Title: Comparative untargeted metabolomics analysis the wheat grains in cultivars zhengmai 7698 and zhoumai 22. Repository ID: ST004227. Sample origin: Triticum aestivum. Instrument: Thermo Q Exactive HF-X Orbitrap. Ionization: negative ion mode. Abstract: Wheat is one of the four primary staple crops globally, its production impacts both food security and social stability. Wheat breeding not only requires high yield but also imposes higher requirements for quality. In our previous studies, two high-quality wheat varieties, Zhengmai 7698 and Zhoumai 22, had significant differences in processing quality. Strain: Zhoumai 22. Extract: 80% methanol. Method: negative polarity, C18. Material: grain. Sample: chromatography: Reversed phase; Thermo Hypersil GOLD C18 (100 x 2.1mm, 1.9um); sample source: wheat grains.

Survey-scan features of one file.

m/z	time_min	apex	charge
424.2472	8.44	2.9e6	1
630.3029	8.44	2.0e6	1
269.2123	8.45	8.7e6	1
502.2943	8.45	5.7e6	1
337.1997	8.45	3.8e6	1
158.9777	8.45	3.4e6	-
577.2696	8.45	1.8e6	1
540.2347	8.46	2.5e6	1
379.1562	8.46	2.3e6	-
542.2505	8.47	9.9e6	1
223.0281	8.47	6.8e6	-
518.2526	8.47	6.4e6	1
239.0596	8.47	3.5e6	-
165.0400	8.47	2.7e6	-
608.2225	8.47	1.4e6	1
610.2380	8.48	3.5e6	1
649.3448	8.48	2.7e6	1
746.2133	8.48	1.4e6	1
279.1636	8.49	2.7e6	1
813.4908	8.49	2.6e6	1
678.2256	8.49	2.4e6	1
509.2887	8.51	2.2e6	1
397.1351	8.52	9.4e6	1
859.3565	8.52	6.5e6	1
279.2328	8.52	5.1e6	1
415.1459	8.52	3.8e6	1
745.3639	8.52	3.8e6	1
713.3530	8.52	3.1e6	1
371.2591	8.52	1.8e6	1
927.3442	8.52	1.4e6	1
271.2280	8.53	9.4e6	1
513.3069	8.53	6.4e6	1
524.2995	8.53	3.3e6	1
339.2152	8.53	3.2e6	1
813.3516	8.53	1.6e6	1
284.2231	8.53	1.5e6	-
627.3003	8.53	1.5e6	1
374.2912	8.53	1.4e6	-
253.0928	8.53	1.4e6	-
317.9512	8.54	3.1e6	-
267.1578	8.55	2.3e6	-
767.4876	8.55	1.9e6	1
471.1201	8.55	1.5e6	-
199.1698	8.55	1.4e6	-
607.0958	8.55	1.3e6	-
872.5643	8.56	2.2e6	-
329.1284	8.56	1.3e6	-
243.1964	8.57	3.8e6	1
431.2205	8.57	3.0e6	1
323.2592	8.57	1.8e6	1
593.2737	8.58	9.0e6	1
607.3859	8.58	1.6e6	1
469.2599	8.59	1.4e6	1
421.1880	8.60	2.5e6	1
646.8572	8.60	1.3e6	-
905.4779	8.60	1.3e6	1
578.8692	8.61	1.6e6	-
455.2418	8.62	2.2e6	1
510.8815	8.62	1.9e6	-
442.8942	8.62	1.9e6	-
275.1688	8.62	1.8e6	-
238.9315	8.62	1.8e6	-
293.2124	8.62	1.8e6	-
249.9638	8.63	2.2e6	-
362.9410	8.63	1.7e6	-
484.3057	8.64	1.5e6	-
421.2269	8.64	1.5e6	-
452.2785	8.65	7.2e6	1
580.2870	8.65	1.8e6	1
730.3749	8.66	1.6e6	1
299.2591	8.67	8.6e6	1
698.2905	8.67	7.6e6	1
805.5801	8.67	7.4e6	1
249.1495	8.67	5.9e6	1
766.2783	8.67	4.9e6	1
837.4905	8.67	3.5e6	1
834.2653	8.67	2.7e6	1
367.2467	8.67	2.5e6	-
902.2532	8.67	2.5e6	1
366.2649	8.67	2.3e6	-
970.2399	8.67	1.9e6	1
311.2593	8.67	1.9e6	1
641.2323	8.67	1.7e6	-
1038.2279	8.67	1.4e6	-
552.2873	8.67	1.3e6	-
529.3018	8.68	7.8e6	1
573.2449	8.68	5.4e6	1
597.2894	8.68	2.3e6	-
327.2540	8.68	1.5e6	-
664.0661	8.69	9.7e6	1
1240.6968	8.69	5.2e6	1
949.3250	8.69	2.5e6	-
1308.6846	8.69	2.0e6	1
1423.7431	8.69	1.8e6	1
221.7140	8.69	1.6e6	-
1355.7562	8.70	6.7e6	1
813.3507	8.70	6.5e6	1
927.3438	8.70	3.9e6	1
1377.7442	8.70	2.7e6	1
568.3061	8.70	2.1e6	1
995.3310	8.70	1.8e6	1
781.3389	8.70	1.6e6	1
347.2202	8.70	1.5e6	-
881.3376	8.71	3.3e6	1
699.3571	8.71	1.4e6	-
538.3150	8.72	1.9e6	1
851.2952	8.72	1.5e6	-
381.2050	8.72	1.3e6	-
770.5067	8.73	1.0e7	1
744.5557	8.73	3.6e6	1
407.2916	8.73	3.2e6	1
686.4808	8.73	1.5e6	1
375.2653	8.73	1.3e6	-
461.2637	8.74	5.5e6	1
337.1996	8.74	4.9e6	1
529.2514	8.74	1.4e6	-
804.0746	8.74	1.4e6	-
450.2628	8.76	5.3e6	1
499.2081	8.77	2.7e6	1
341.1089	8.77	2.3e6	-
803.0721	8.77	2.0e6	-
959.5955	8.77	1.7e6	-
533.3252	8.77	1.3e6	1
612.2535	8.78	8.8e6	1
680.2410	8.78	6.4e6	1
748.2286	8.78	4.5e6	1
511.3429	8.78	4.2e6	1
542.2503	8.78	3.9e6	1
816.2163	8.78	2.8e6	1
610.2378	8.78	2.1e6	1
550.3153	8.78	1.8e6	1
884.2036	8.78	1.6e6	1
649.3446	8.79	9.1e6	1
271.2279	8.79	8.2e6	1
717.3318	8.79	2.2e6	1
321.2200	8.80	2.6e6	1
339.2152	8.80	2.5e6	1
487.2861	8.80	1.5e6	1
603.3391	8.81	9.1e6	1
121.0283	8.81	7.0e6	-
408.2757	8.81	2.4e6	1
459.2754	8.82	7.3e6	1
441.2528	8.82	4.0e6	1
527.2627	8.82	3.7e6	1
387.2906	8.82	2.2e6	-
549.2450	8.82	1.8e6	1
363.2154	8.82	1.6e6	-
399.2176	8.83	7.5e6	1
295.2278	8.83	4.3e6	1
490.2937	8.83	3.1e6	-
617.2321	8.83	1.5e6	-
365.2309	8.83	4.2e6	1
442.2960	8.83	2.2e6	1
390.2863	8.84	3.9e6	1
551.2995	8.84	2.8e6	1
253.0928	8.84	2.8e6	-
293.2124	8.84	2.0e6	-
699.3816	8.85	3.9e6	1
629.3158	8.85	3.7e6	1
653.3761	8.85	3.5e6	1
467.3166	8.85	3.3e6	1
374.9066	8.85	2.4e6	-
697.3031	8.85	1.4e6	-
524.2784	8.85	1.4e6	1
650.8687	8.87	4.1e6	1
355.3219	8.87	2.1e6	1
485.2788	8.87	2.1e6	1
514.8933	8.88	6.6e6	-
306.0766	8.88	4.0e6	1
328.0585	8.88	1.9e6	-
438.2626	8.89	4.2e6	1
306.9191	8.89	3.0e6	-
526.3152	8.89	2.5e6	1
724.8732	8.90	7.5e6	1
597.2915	8.90	6.9e6	1
582.8811	8.90	5.9e6	-
792.8609	8.90	5.1e6	-
389.3063	8.90	4.8e6	1
718.8562	8.90	2.8e6	-
860.8479	8.90	2.7e6	1
665.2776	8.90	2.0e6	1
786.8437	8.90	1.9e6	-
294.9533	8.90	1.5e6	-
635.4171	8.91	3.8e6	1
323.2591	8.91	1.9e6	-
366.2648	8.91	1.7e6	1
478.2950	8.92	4.4e6	1
500.2787	8.92	2.0e6	1
606.3030	8.95	1.8e6	1
1108.2298	8.95	1.7e6	-
731.2641	8.95	1.4e6	-
836.2809	8.96	5.7e6	1
663.2769	8.96	4.9e6	1
904.2685	8.96	4.6e6	1
325.2748	8.96	3.4e6	-
972.2554	8.96	2.9e6	1
1040.2423	8.96	2.1e6	1
381.2623	8.96	1.5e6	-
313.2749	8.97	6.1e6	1
505.2573	8.97	2.4e6	-
